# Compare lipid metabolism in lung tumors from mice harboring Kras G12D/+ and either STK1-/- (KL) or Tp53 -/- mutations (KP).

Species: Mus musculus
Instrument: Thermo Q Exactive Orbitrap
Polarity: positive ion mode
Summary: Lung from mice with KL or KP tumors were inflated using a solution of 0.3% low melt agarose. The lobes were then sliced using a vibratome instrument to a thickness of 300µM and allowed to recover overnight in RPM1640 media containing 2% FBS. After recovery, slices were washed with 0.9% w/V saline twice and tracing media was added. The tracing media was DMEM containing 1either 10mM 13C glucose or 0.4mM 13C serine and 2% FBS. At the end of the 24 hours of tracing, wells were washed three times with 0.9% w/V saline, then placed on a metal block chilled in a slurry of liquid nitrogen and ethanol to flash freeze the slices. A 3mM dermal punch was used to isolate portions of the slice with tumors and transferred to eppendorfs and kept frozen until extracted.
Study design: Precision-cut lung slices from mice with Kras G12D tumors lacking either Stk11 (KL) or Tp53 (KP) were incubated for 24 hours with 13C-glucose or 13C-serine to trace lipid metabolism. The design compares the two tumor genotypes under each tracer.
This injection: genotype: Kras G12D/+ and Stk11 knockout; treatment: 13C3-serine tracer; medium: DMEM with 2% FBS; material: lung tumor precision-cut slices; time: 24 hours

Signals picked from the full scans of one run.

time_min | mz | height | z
16.88 | 1733.465 | 6.6e5 | 1
16.89 | 905.800 | 1.9e6 | -
16.89 | 857.762 | 9.3e5 | -
16.89 | 1736.494 | 1.1e6 | 1
16.89 | 1078.933 | 6.1e5 | -
16.90 | 601.519 | 2.5e6 | -
16.91 | 881.747 | 4.7e6 | -
16.91 | 876.714 | 3.1e6 | -
16.91 | 577.519 | 3.0e6 | 1
16.91 | 576.507 | 1.1e6 | -
16.92 | 771.669 | 8.0e5 | -
16.93 | 833.743 | 3.8e6 | -
16.93 | 916.809 | 1.9e6 | -
16.93 | 760.645 | 1.7e6 | -
16.93 | 1732.542 | 1.5e6 | -
16.93 | 770.665 | 1.0e6 | -
16.93 | 986.912 | 8.8e5 | -
16.94 | 723.669 | 1.1e6 | 1
16.94 | 573.488 | 1.0e6 | -
16.94 | 897.720 | 1.0e6 | -
16.94 | 824.713 | 6.7e5 | 1
16.95 | 888.797 | 8.0e5 | 1
16.96 | 904.796 | 3.1e6 | -
16.96 | 722.666 | 2.2e6 | -
16.96 | 1652.479 | 1.3e6 | -
16.96 | 839.780 | 6.9e5 | -
16.97 | 893.722 | 1.1e6 | -
16.97 | 1733.545 | 9.1e5 | 1
16.97 | 1738.501 | 7.5e5 | 1
16.98 | 889.769 | 1.4e6 | -
17.00 | 521.457 | 1.6e6 | -
17.00 | 761.649 | 7.8e5 | -
17.01 | 906.755 | 5.3e6 | 1
17.01 | 886.785 | 3.4e6 | -
17.01 | 906.782 | 2.8e6 | 1
17.01 | 909.732 | 1.2e6 | 1
17.01 | 910.751 | 9.6e5 | -
17.01 | 850.730 | 7.4e5 | -
17.01 | 721.660 | 7.3e5 | -
17.01 | 1653.483 | 6.5e5 | -
17.02 | 797.733 | 6.2e6 | 1
17.02 | 855.744 | 1.4e6 | -
17.02 | 550.491 | 1.0e6 | -
17.02 | 841.726 | 6.9e5 | -
17.02 | 1656.430 | 6.8e5 | 1
17.03 | 815.653 | 1.6e6 | 1
17.03 | 723.605 | 1.4e6 | 1
17.03 | 687.628 | 8.6e5 | -
17.03 | 522.460 | 6.2e5 | -
17.03 | 887.788 | 2.0e6 | -
17.03 | 834.746 | 1.4e6 | -
17.03 | 935.754 | 1.3e6 | -
17.03 | 647.503 | 1.0e6 | 1
17.04 | 688.603 | 7.1e6 | 1
17.04 | 824.734 | 1.5e6 | 1
17.05 | 736.645 | 4.3e6 | 1
17.05 | 549.488 | 2.5e6 | -
17.05 | 693.558 | 8.1e5 | 1
17.06 | 914.781 | 2.7e6 | -
17.06 | 840.765 | 1.6e6 | 1
17.06 | 934.750 | 1.4e6 | -
17.06 | 1651.476 | 1.0e6 | -
17.06 | 923.789 | 7.4e5 | -
17.07 | 801.685 | 1.2e6 | -
17.08 | 524.475 | 8.7e5 | -
17.08 | 842.729 | 5.9e5 | -
17.09 | 690.610 | 1.1e6 | -
17.11 | 523.472 | 2.2e6 | -
17.11 | 742.635 | 6.9e5 | -
17.12 | 898.750 | 1.6e6 | 1
17.12 | 975.784 | 6.4e5 | -
17.13 | 889.668 | 3.2e6 | 1
17.13 | 1025.837 | 1.2e6 | -
17.13 | 984.765 | 6.9e5 | -
17.13 | 1000.744 | 6.5e5 | 1
17.14 | 937.805 | 8.5e5 | -
17.15 | 965.699 | 2.4e6 | -
17.16 | 941.799 | 9.0e5 | 1
17.16 | 917.723 | 9.0e5 | -
17.16 | 747.669 | 8.7e5 | -
17.16 | 598.577 | 8.2e5 | -
17.16 | 900.763 | 7.3e5 | -
17.17 | 911.789 | 5.5e6 | -
17.17 | 890.781 | 2.2e6 | 1
17.17 | 964.797 | 8.8e5 | 1
17.17 | 915.741 | 7.5e5 | -
17.17 | 748.528 | 6.3e5 | -
17.18 | 966.703 | 1.7e6 | 1
17.18 | 1024.833 | 1.4e6 | -
17.18 | 986.793 | 9.4e5 | -
17.18 | 974.780 | 9.1e5 | -
17.20 | 746.666 | 1.6e6 | -
17.21 | 936.802 | 1.3e6 | -
17.21 | 916.687 | 9.5e5 | 1
17.21 | 1003.773 | 6.3e5 | -
17.21 | 987.796 | 6.0e5 | -
17.23 | 806.759 | 3.0e6 | -
17.23 | 886.751 | 1.8e6 | 1
17.23 | 855.764 | 1.3e6 | -
17.23 | 838.751 | 1.1e6 | 1
17.23 | 963.905 | 1.7e6 | -
17.23 | 997.793 | 1.1e6 | -
17.23 | 726.618 | 9.8e5 | -
17.25 | 854.760 | 1.9e6 | -
17.25 | 915.784 | 1.8e6 | -
17.25 | 915.684 | 1.6e6 | -
17.25 | 901.717 | 1.3e6 | -
17.25 | 680.655 | 7.7e5 | -
17.25 | 838.822 | 6.6e5 | -
17.25 | 938.815 | 6.4e5 | -
17.26 | 934.861 | 4.6e6 | -
17.26 | 1004.864 | 1.6e6 | 1
17.26 | 853.728 | 9.6e5 | -
17.27 | 888.765 | 2.3e6 | -
17.27 | 807.763 | 1.6e6 | 1
17.27 | 1007.876 | 1.6e6 | 1
17.27 | 957.773 | 1.3e6 | 1
17.27 | 786.661 | 1.2e6 | -
17.27 | 965.911 | 6.9e5 | -
17.28 | 998.818 | 5.2e6 | 1
17.28 | 856.740 | 2.0e6 | -
17.28 | 961.898 | 1.4e6 | -
17.28 | 999.741 | 9.8e5 | -
17.28 | 597.488 | 6.0e5 | -
17.29 | 996.791 | 3.3e6 | -
17.29 | 912.838 | 1.8e6 | -
17.29 | 884.843 | 1.1e6 | -
17.29 | 907.780 | 1.0e6 | -
17.29 | 917.797 | 7.2e5 | -
17.30 | 946.734 | 8.6e5 | -
17.30 | 927.811 | 4.2e6 | 1
17.30 | 727.621 | 8.3e5 | -
17.30 | 848.736 | 8.2e5 | 1
17.31 | 940.797 | 1.3e6 | -
17.31 | 964.908 | 1.1e6 | -
17.31 | 866.833 | 6.6e5 | 1
17.32 | 722.666 | 2.5e6 | 1
17.32 | 866.782 | 1.9e6 | 1
17.32 | 956.769 | 1.7e6 | -
17.32 | 913.841 | 1.1e6 | -
17.33 | 929.757 | 5.8e6 | -
17.33 | 1424.392 | 3.0e6 | 1
17.33 | 893.723 | 1.1e6 | -
17.33 | 862.752 | 9.2e5 | -
17.33 | 910.751 | 8.7e5 | -
17.33 | 885.847 | 7.4e5 | -
17.33 | 1648.447 | 7.2e5 | -
17.34 | 960.764 | 7.5e5 | -
17.35 | 857.742 | 1.1e6 | -
17.36 | 687.628 | 8.5e5 | -
17.37 | 954.811 | 8.2e5 | -
17.38 | 862.822 | 2.4e6 | -
17.39 | 984.897 | 1.0e6 | -
17.39 | 962.901 | 6.8e5 | -
17.40 | 836.676 | 6.6e5 | -
17.41 | 960.895 | 2.0e6 | -
17.41 | 969.732 | 1.4e6 | 1
17.41 | 763.664 | 8.8e5 | -
17.41 | 978.811 | 6.9e5 | -
17.42 | 768.665 | 7.0e5 | -
17.43 | 953.756 | 5.6e6 | 1
17.43 | 782.723 | 2.3e6 | 1
17.43 | 877.716 | 9.8e5 | 1
17.43 | 748.681 | 8.4e5 | 1
17.43 | 724.527 | 7.6e5 | -
17.43 | 810.661 | 6.4e5 | -
17.44 | 845.723 | 8.7e5 | -
17.44 | 935.805 | 6.1e5 | -
17.44 | 935.869 | 2.6e6 | -
17.45 | 762.660 | 1.5e6 | -
17.45 | 891.685 | 1.1e6 | 1
17.45 | 937.879 | 9.9e5 | -
17.46 | 936.838 | 1.9e6 | 1
17.46 | 863.825 | 1.4e6 | -
17.47 | 928.735 | 6.2e5 | -
17.48 | 875.711 | 5.1e6 | -
17.48 | 903.742 | 1.7e6 | 1
17.48 | 907.778 | 6.2e5 | -
17.48 | 867.742 | 6.0e5 | -
17.48 | 961.767 | 5.9e5 | -
17.49 | 985.898 | 8.0e5 | -
17.50 | 862.786 | 5.4e6 | 1
17.50 | 599.503 | 7.0e5 | -
17.51 | 801.716 | 7.6e5 | 1
17.51 | 915.855 | 6.4e5 | -
17.51 | 865.769 | 8.4e5 | -
17.52 | 941.699 | 2.9e6 | 1
17.52 | 962.792 | 1.2e6 | 1
17.52 | 864.792 | 1.0e6 | 1
17.52 | 950.781 | 8.1e5 | 1
17.52 | 911.753 | 6.7e5 | -
17.53 | 976.823 | 2.8e6 | -
17.53 | 824.770 | 1.3e6 | 1
17.53 | 979.773 | 1.2e6 | -
17.53 | 858.782 | 8.9e5 | -
17.53 | 913.805 | 8.6e5 | -
17.53 | 787.664 | 6.5e5 | -
17.54 | 1009.893 | 1.6e6 | -
17.54 | 864.766 | 1.5e6 | -
17.54 | 895.842 | 6.5e5 | -
